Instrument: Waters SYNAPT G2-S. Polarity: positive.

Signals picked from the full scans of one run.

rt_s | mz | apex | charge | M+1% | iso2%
18 | 337.8573 | 4.3e2 | - | - | -
26 | 247.8939 | 3.5e2 | - | - | -
26 | 462.7735 | 2.4e2 | - | - | -
31 | 280.8670 | 2.9e2 | - | - | -
38 | 130.0866 | 7.0e3 | - | - | -
43 | 143.0317 | 8.9e3 | - | - | -
43 | 189.1594 | 3.9e3 | - | - | -
47 | 355.0721 | 7.4e3 | - | - | -
47 | 162.0761 | 1.9e3 | - | - | -
47 | 175.1179 | 1.3e3 | - | - | -
52 | 120.1023 | 8.2e3 | - | - | -
52 | 100.0761 | 4.7e3 | - | - | -
52 | 116.0709 | 3.1e3 | - | - | -
52 | 306.1540 | 2.8e3 | - | - | -
52 | 132.1019 | 1.9e3 | - | - | -
56 | 298.9918 | 3.0e3 | - | - | -
56 | 164.9304 | 1.8e3 | - | - | -
61 | 283.0178 | 7.6e3 | - | - | -
61 | 362.0129 | 6.6e3 | - | - | -
61 | 126.0223 | 5.3e3 | - | - | -
61 | 124.9999 | 5.1e3 | - | - | -
61 | 465.0493 | 4.3e3 | - | - | -
61 | 144.0657 | 4.3e3 | - | - | -
61 | 219.0471 | 3.3e3 | - | - | -
61 | 320.9729 | 2.8e3 | - | - | -
61 | 195.0026 | 2.5e3 | - | - | -
61 | 270.0632 | 2.1e3 | - | - | -
61 | 129.1023 | 2.0e3 | - | - | -
61 | 147.1130 | 1.8e3 | - | - | -
64 | 346.0403 | 9.9e3 | - | - | -
64 | 250.0929 | 9.3e3 | - | - | -
64 | 129.1390 | 5.7e3 | - | - | -
64 | 298.1862 | 3.7e3 | - | - | -
64 | 188.1755 | 3.6e3 | - | - | -
64 | 246.0915 | 2.5e3 | - | - | -
64 | 365.2754 | 1.2e3 | - | - | -
64 | 193.9299 | 1.1e3 | - | - | -
64 | 215.2226 | 9.6e2 | - | - | -
68 | 183.1126 | 6.8e3 | - | - | -
68 | 203.1387 | 5.6e3 | - | - | -
